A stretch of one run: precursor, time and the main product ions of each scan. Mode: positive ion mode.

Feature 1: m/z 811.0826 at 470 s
(184.0728,59), (616.1755,5), (617.1747,23), (626.5845,24), (627.5854,68), (628.5924,5), (750.5663,21), (751.5747,100), (752.5478,4), (752.5841,11), (787.6686,14), (808.6187,5)

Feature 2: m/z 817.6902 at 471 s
(184.0731,20), (185.0780,5), (186.0775,5), (758.5639,2), (759.5667,43), (817.6874,100)

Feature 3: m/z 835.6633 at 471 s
(652.5961,13), (776.5892,25), (835.6599,100)

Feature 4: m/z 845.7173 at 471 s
(184.0738,20), (787.6624,100), (845.7159,13)

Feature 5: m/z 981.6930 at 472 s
(184.0737,14), (787.6627,100), (981.6888,22)

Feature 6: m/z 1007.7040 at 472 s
(184.0727,13), (813.6779,100), (1007.7036,20)

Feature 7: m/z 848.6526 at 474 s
(184.0736,18), (789.6454,3), (790.6284,54), (848.6501,100)

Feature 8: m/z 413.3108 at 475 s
(118.9206,2), (146.8722,2), (148.8889,4), (162.9469,14), (222.0203,5), (232.9830,24), (236.2390,3), (240.0296,4), (250.9935,6), (264.2680,7), (293.0036,31), (294.0085,2), (301.1336,3), (311.0152,5), (353.0310,3), (353.0606,2), (404.3069,21), (413.3113,100)

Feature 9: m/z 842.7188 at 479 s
(184.0730,25), (766.6493,8), (784.5770,100), (835.6587,5)

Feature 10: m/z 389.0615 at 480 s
(116.9685,27), (134.9786,5), (195.0359,100), (371.0535,21), (389.0607,7)

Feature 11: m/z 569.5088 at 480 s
(313.2713,49), (448.9859,4), (551.5018,100), (551.6396,21)

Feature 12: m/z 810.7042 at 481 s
(184.0734,39), (262.2531,4), (264.2678,22), (612.6047,13), (627.5858,13), (630.6145,51), (648.6198,4), (751.5740,28), (792.6675,100)

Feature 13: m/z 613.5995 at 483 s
(313.2724,54), (314.2763,54), (339.2879,51), (340.2917,61), (578.5162,100), (596.5272,12)

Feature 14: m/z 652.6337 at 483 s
(59.0626,14), (264.2671,2), (352.2901,2), (355.2827,3), (355.3127,3), (381.2912,2), (409.3313,3), (435.3394,3), (463.3912,4), (491.3907,2), (491.4157,2), (519.4415,2), (547.4630,3), (576.5652,3), (617.5262,5), (617.5487,3), (634.6106,13), (652.6296,100)

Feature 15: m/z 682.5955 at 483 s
(59.0628,5), (88.0759,81), (280.2669,8), (339.2966,14), (496.2770,15), (552.3159,35), (608.4007,19), (609.3974,77), (646.5910,19), (646.6151,17), (664.6100,45), (664.6379,17), (665.4498,100), (665.4799,22)

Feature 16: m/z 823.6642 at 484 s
(184.0732,1), (640.5947,12), (764.5853,23), (823.6581,100)

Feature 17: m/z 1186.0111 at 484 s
(591.4896,39), (617.5071,100), (1186.0048,35)

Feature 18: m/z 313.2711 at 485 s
(57.0381,1), (57.0729,5), (67.0615,1), (69.0715,1), (71.0873,3), (81.0726,2), (85.1020,2), (91.0573,12), (95.0869,4), (97.1041,1), (109.1060,2), (121.0330,1), (149.0238,16), (205.0854,2), (239.2293,1), (257.2437,2), (313.2733,100)

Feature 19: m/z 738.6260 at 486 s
(265.2522,2), (339.2869,2), (369.3505,8), (439.3417,12), (465.3037,1), (465.3542,35), (467.3700,15), (479.3799,2), (493.3935,10), (523.4713,3), (549.4796,20), (577.5121,14), (577.5403,3), (617.5061,1), (680.5215,6), (703.5828,3), (721.5687,2), (738.6157,100)

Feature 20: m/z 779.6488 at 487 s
(59.0626,8), (321.2084,4), (388.2959,2), (617.4983,6), (617.5217,8), (659.4836,11), (669.4985,3), (684.6204,1), (719.5190,24), (720.5037,2), (721.5497,1), (721.5858,2), (744.6091,1), (777.1918,3), (779.6393,100)

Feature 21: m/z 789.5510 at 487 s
(184.0731,100), (185.0766,11), (195.0358,75), (789.5503,15)

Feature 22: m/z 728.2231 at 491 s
(59.0634,12), (163.1121,5), (337.2725,6), (427.3752,5), (428.3944,7), (453.3585,4), (565.5028,15), (643.5150,53), (666.5021,6), (669.4813,21), (670.4945,100), (693.6127,8), (728.2285,94)

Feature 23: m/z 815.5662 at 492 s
(184.0727,100), (185.0760,13), (186.0768,5), (195.0350,42)

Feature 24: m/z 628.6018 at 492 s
(59.0624,1), (250.2534,2), (262.2526,20), (264.2675,10), (280.2632,5), (282.2829,1), (327.2882,4), (328.2966,6), (329.2915,3), (339.2914,2), (340.2917,4), (341.2965,3), (415.2628,2), (593.5382,17), (598.5997,3), (610.5776,7), (626.5822,1), (628.5948,100)

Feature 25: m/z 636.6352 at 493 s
(59.0634,15), (264.2720,5), (337.2707,12), (339.2856,13), (578.5696,1), (600.5789,2), (601.5108,31), (618.5889,4), (618.6100,8), (619.5283,2), (619.5527,4), (619.5769,2), (636.6348,100)

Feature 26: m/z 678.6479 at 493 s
(59.0631,14), (262.2531,1), (379.2840,1), (381.2987,2), (383.3109,1), (407.3114,2), (461.3610,1), (489.3971,1), (545.4589,1), (573.4755,1), (579.5865,1), (580.5278,1), (602.5809,4), (618.1712,1), (620.5897,1), (661.5375,1), (661.5825,1), (678.6447,100)

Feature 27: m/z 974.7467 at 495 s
(264.2676,14), (614.6163,14), (632.6296,79), (650.6381,13), (780.5394,4), (794.6754,8), (914.6345,5), (916.6929,5), (916.7235,4), (956.7274,98), (974.7410,100)

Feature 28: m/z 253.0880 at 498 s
(59.0634,44), (116.9683,73), (134.9787,5), (195.0359,100), (253.0878,12)

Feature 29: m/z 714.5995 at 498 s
(161.1375,7), (187.1505,4), (243.2132,5), (339.2849,20), (367.3311,7), (369.3495,100), (413.3254,5), (520.5017,6), (567.5176,5), (679.5761,10), (697.5676,22), (714.5914,95)

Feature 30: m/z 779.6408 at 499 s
(59.0636,5), (184.0738,2), (221.0476,1), (222.0544,1), (480.3784,2), (480.3946,2), (482.3886,1), (491.3590,1), (506.3910,4), (662.6750,1), (721.5568,2), (721.5862,2), (721.6085,2), (744.5909,2), (744.6345,12), (762.6041,1), (762.6432,2), (779.6421,100)

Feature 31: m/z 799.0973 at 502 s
(184.0735,17), (217.0175,60), (411.0458,100), (587.0546,14), (605.0728,40), (758.5751,4), (760.5747,16), (778.5966,6), (780.6701,6), (781.0783,6), (782.5693,8), (799.0935,21)

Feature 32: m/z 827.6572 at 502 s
(184.0728,100), (654.6115,6), (655.6185,9), (778.6072,15), (779.6064,20), (780.6134,8), (815.6957,36), (816.6992,65), (817.7017,32)

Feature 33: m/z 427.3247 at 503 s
(86.0978,2), (118.9223,2), (162.9469,17), (165.0871,2), (180.9613,2), (184.0731,2), (222.0212,4), (240.0307,2), (264.2677,11), (295.1988,2), (324.3198,2), (345.0131,2), (412.3245,2), (418.3218,29), (424.3446,1), (427.3268,100)

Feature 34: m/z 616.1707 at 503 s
(250.2510,1), (262.2530,6), (264.2648,1), (280.2712,1), (313.2622,1), (314.2744,1), (341.3046,1), (343.3167,1), (498.1466,3), (557.1574,12), (581.5244,1), (598.5987,1), (614.6250,1), (616.1711,100)

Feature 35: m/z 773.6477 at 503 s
(184.0727,7), (264.2673,3), (392.3845,3), (614.6208,15), (632.6288,56), (755.6343,9), (773.6421,100)

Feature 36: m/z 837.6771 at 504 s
(654.6118,12), (778.6038,24), (837.6749,100)

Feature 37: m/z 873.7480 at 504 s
(184.0734,14), (815.6932,100), (873.7452,17)

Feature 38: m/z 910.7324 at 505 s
(184.0746,8), (492.3689,10), (852.6736,100)

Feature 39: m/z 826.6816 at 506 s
(184.0729,36), (467.3702,5), (493.3839,6), (654.6119,14), (778.5984,27), (815.6929,100), (816.6989,7)

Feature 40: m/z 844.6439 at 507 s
(184.0735,18), (682.6638,6), (786.5946,100)

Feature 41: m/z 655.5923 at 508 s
(59.0635,96), (355.2836,28), (356.2887,28), (381.2986,45), (382.3015,59), (383.3155,22), (384.3209,31), (409.3321,11), (410.3331,29), (438.3613,11), (468.4128,8), (522.4548,16), (549.4873,8), (550.4901,100), (578.5217,13), (619.6121,15), (620.5630,7), (637.6263,86)

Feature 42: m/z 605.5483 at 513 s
(217.0174,1), (224.2384,1), (236.2390,7), (237.2394,5), (250.2507,1), (252.2674,1), (253.2727,1), (254.2483,1), (264.2690,10), (265.2720,9), (267.2702,1), (283.2830,1), (341.3631,1), (411.0399,2), (575.5859,2), (587.5913,6), (603.6432,1), (605.5510,100)

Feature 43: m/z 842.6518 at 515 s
(116.9676,5), (184.0742,68), (185.0774,6), (195.0360,100), (630.6138,7), (662.6292,5), (783.5582,8), (784.5802,31), (824.6968,11), (825.6587,8)

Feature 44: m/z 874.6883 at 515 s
(59.0635,6), (184.0748,19), (195.0366,27), (253.0896,81), (575.5112,10), (601.4440,6), (680.6699,12), (689.6409,8), (691.5941,12), (815.5871,65), (815.6987,8), (816.6998,100), (837.6801,6), (857.6861,5)

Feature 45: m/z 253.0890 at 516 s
(59.0634,40), (116.9686,68), (134.9786,6), (195.0360,100), (253.0887,11)

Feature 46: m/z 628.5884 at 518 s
(313.2736,1), (327.2887,9), (341.3046,12), (415.2502,1), (523.4687,2), (593.5456,27), (628.5962,100)

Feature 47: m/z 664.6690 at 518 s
(59.0630,15), (266.2884,1), (278.2846,2), (279.2878,3), (280.2894,1), (340.3566,1), (370.3532,1), (588.6088,1), (606.6206,2), (606.6417,1), (608.3771,1), (628.6280,1), (629.5316,4), (646.5524,1), (646.6390,13), (647.5433,3), (664.6656,100)

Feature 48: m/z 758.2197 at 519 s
(147.0650,2), (184.0725,6), (207.0315,1), (221.0849,3), (225.0464,1), (266.9979,1), (281.0493,18), (295.1007,1), (299.0609,2), (326.9607,1), (341.0161,9), (355.0681,6), (369.1250,1), (415.0345,5), (415.0529,1), (429.0876,10), (503.1050,15), (758.2176,100)

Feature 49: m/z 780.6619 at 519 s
(184.0737,13), (479.3786,3), (481.3768,21), (493.3857,8), (507.4009,27), (575.5096,4), (577.5061,5), (577.5211,3), (591.5272,8), (597.4821,17), (605.5551,4), (720.5777,6), (721.4644,11), (721.4965,7), (744.4591,4), (745.6188,12), (763.6414,6), (780.6567,100)

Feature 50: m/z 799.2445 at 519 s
(59.0631,10), (184.0713,3), (217.0172,24), (411.0430,51), (587.0529,2), (605.0696,12), (799.2383,100)

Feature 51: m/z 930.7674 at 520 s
(184.0731,48), (195.0363,10), (253.0803,14), (576.5146,32), (595.4701,22), (601.5087,57), (601.5322,13), (613.4778,100), (615.4958,21), (615.5107,27), (633.5017,10), (753.5864,11), (771.6093,66), (812.6542,11), (813.6753,11), (815.6854,11), (877.6791,12), (895.7344,68)

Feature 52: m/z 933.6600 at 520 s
(59.0628,14), (195.0355,27), (253.0873,100), (603.5355,5), (668.6265,8), (739.6194,25), (739.6630,7), (774.6079,4), (778.6000,4), (792.6058,7), (809.6544,6), (823.6677,4), (848.6927,5), (851.6853,42), (851.7297,4), (873.6161,7), (875.6846,15), (924.5931,5)

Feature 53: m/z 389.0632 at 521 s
(116.9684,28), (134.9779,5), (195.0361,100), (371.0533,22), (389.0645,6)

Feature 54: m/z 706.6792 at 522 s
(59.0632,13), (262.2512,2), (333.2799,3), (339.2874,2), (385.3456,2), (407.3146,3), (409.3290,4), (411.3459,5), (433.3329,4), (461.3596,2), (547.4777,2), (573.4901,3), (601.5119,3), (607.6212,1), (630.6178,4), (671.5529,4), (689.5734,5), (706.6788,100)

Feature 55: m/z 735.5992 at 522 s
(59.0635,5), (184.0739,8), (195.0324,1), (262.2551,1), (264.2658,5), (282.2841,1), (600.6063,2), (610.2408,3), (616.1771,2), (617.1711,8), (618.6110,14), (618.6425,1), (630.6217,3), (636.6220,11), (648.6091,6), (735.5930,100)

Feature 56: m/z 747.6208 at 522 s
(59.0630,9), (147.1165,1), (161.1303,1), (184.0740,3), (262.2519,3), (362.2451,1), (369.3475,9), (370.3503,10), (431.3359,1), (432.3580,1), (606.5441,1), (630.6100,11), (648.5941,1), (648.6235,4), (687.5200,1), (687.5829,1), (730.5793,1), (747.6146,100)

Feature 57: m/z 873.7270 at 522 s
(59.0634,20), (184.0733,15), (195.0359,50), (237.0875,8), (758.5698,5), (770.5777,8), (778.6261,5), (814.5577,5), (815.6965,100), (838.6818,12), (851.6884,7)

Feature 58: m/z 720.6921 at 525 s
(59.0631,10), (184.0734,3), (299.2003,1), (317.2095,3), (335.2213,3), (369.3492,28), (579.5312,19), (644.6311,6), (703.5696,7), (720.6940,100)

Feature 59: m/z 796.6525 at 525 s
(59.0620,8), (184.0741,82), (429.3807,9), (430.3736,11), (495.4126,8), (497.3788,59), (497.4196,7), (523.4033,100), (577.5103,50), (655.5724,11), (735.5778,12), (736.5995,70), (737.4983,8), (737.5490,18), (737.5800,24), (747.4958,24), (747.6095,8), (779.6880,8)

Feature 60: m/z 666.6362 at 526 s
(252.2704,5), (264.2672,27), (282.2786,6), (339.2903,12), (367.3221,10), (369.3448,11), (618.6121,8), (630.6133,25), (631.5657,33), (648.6233,100), (649.5560,4), (666.6339,70)

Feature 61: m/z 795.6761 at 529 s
(59.0645,2), (184.0757,9), (429.3710,6), (429.3956,3), (494.3924,3), (495.3975,9), (496.4055,9), (521.4164,11), (522.4271,10), (577.5096,4), (578.5140,13), (606.5433,8), (612.5491,4), (735.4950,2), (735.5505,3), (735.6096,11), (780.6180,3), (795.6760,100)

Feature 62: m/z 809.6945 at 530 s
(59.0640,58), (184.0748,74), (310.3082,45), (385.2750,24), (510.4159,20), (537.4301,16), (564.4634,17), (616.1832,45), (626.5156,59), (626.5825,53), (727.5710,36), (750.5089,42), (750.5521,36), (750.5807,100), (774.5141,19), (792.5394,32), (807.0079,37), (807.0601,40)

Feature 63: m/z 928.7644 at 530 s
(184.0770,7), (293.2047,22), (575.5038,16), (577.5184,15), (601.5194,74), (603.5211,11), (629.4797,100), (631.4887,84), (637.4830,10), (655.4811,11), (870.7006,17), (875.7040,13), (893.6827,6), (893.7120,13), (893.7405,12), (911.7173,43), (911.7754,7), (925.7122,8)

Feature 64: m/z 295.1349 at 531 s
(116.9685,44), (134.9786,5), (195.0355,79), (237.0821,100), (295.1363,4)

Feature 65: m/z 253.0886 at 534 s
(59.0633,43), (116.9687,71), (134.9785,6), (195.0362,100), (253.0892,11)

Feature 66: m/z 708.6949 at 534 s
(59.0631,14), (263.2356,1), (264.2663,2), (409.3297,9), (411.3461,19), (435.3469,2), (437.3611,12), (463.3747,9), (465.3895,4), (491.4070,18), (493.4237,2), (519.4373,17), (521.4543,5), (547.4703,13), (575.5018,6), (632.6356,4), (650.6455,1), (708.6917,100)

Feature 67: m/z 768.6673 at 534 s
(155.1090,2), (184.0741,8), (310.3086,4), (361.2753,5), (423.3442,3), (467.3704,36), (467.4074,3), (495.4037,41), (551.4840,2), (577.5372,2), (579.5340,37), (593.5439,4), (627.5395,11), (710.5633,2), (751.6435,5), (768.6637,100)

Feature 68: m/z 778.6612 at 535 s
(100.1138,4), (209.0159,3), (221.0449,9), (237.0469,7), (473.3303,14), (489.3277,3), (491.3392,8), (547.4659,5), (547.4843,8), (575.4995,6), (575.5269,3), (603.5205,4), (672.6125,6), (725.5772,4), (743.6144,57), (761.6005,6), (761.6338,12), (778.6547,100)

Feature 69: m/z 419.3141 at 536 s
(71.0886,7), (85.0982,5), (95.0830,3), (127.1485,9), (149.0220,52), (185.1296,2), (195.0341,14), (275.1632,19), (314.9660,3), (314.9858,22), (332.9930,6), (337.1135,12), (358.9671,29), (359.0220,3), (402.2399,10), (402.3361,3), (419.3105,100)

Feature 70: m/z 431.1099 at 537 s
(116.9684,15), (195.0347,68), (237.0820,100), (431.1075,6)

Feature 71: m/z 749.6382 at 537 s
(59.0632,22), (264.2660,25), (282.2781,5), (432.3461,5), (433.3527,10), (614.6218,8), (632.6271,100), (650.6390,23)

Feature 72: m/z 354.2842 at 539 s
(59.0542,16), (87.0459,7), (87.0531,3), (101.0951,11), (103.0755,72), (163.1300,6), (175.1327,59), (233.9846,25), (273.2637,8), (311.0204,5), (337.2193,5), (354.2860,100)

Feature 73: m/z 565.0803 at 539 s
(195.0358,23), (329.0064,10), (371.0532,100), (565.0759,9)

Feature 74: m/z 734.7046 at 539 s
(59.0629,6), (184.0721,12), (263.2373,6), (435.3442,21), (437.3599,100), (439.3759,15), (463.3744,61), (489.3909,36), (491.4060,38), (517.4252,19), (519.4361,9), (545.4563,42), (547.4691,44), (573.4835,48), (601.5170,20), (635.6464,6), (717.6020,27), (734.7073,45)

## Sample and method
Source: Homo sapiens
Method: QTOF positive mode
Time: baseline before first ECT
Clinical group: treatment-resistant depression
Treatment: electroconvulsive therapy
Material: blood plasma
Project: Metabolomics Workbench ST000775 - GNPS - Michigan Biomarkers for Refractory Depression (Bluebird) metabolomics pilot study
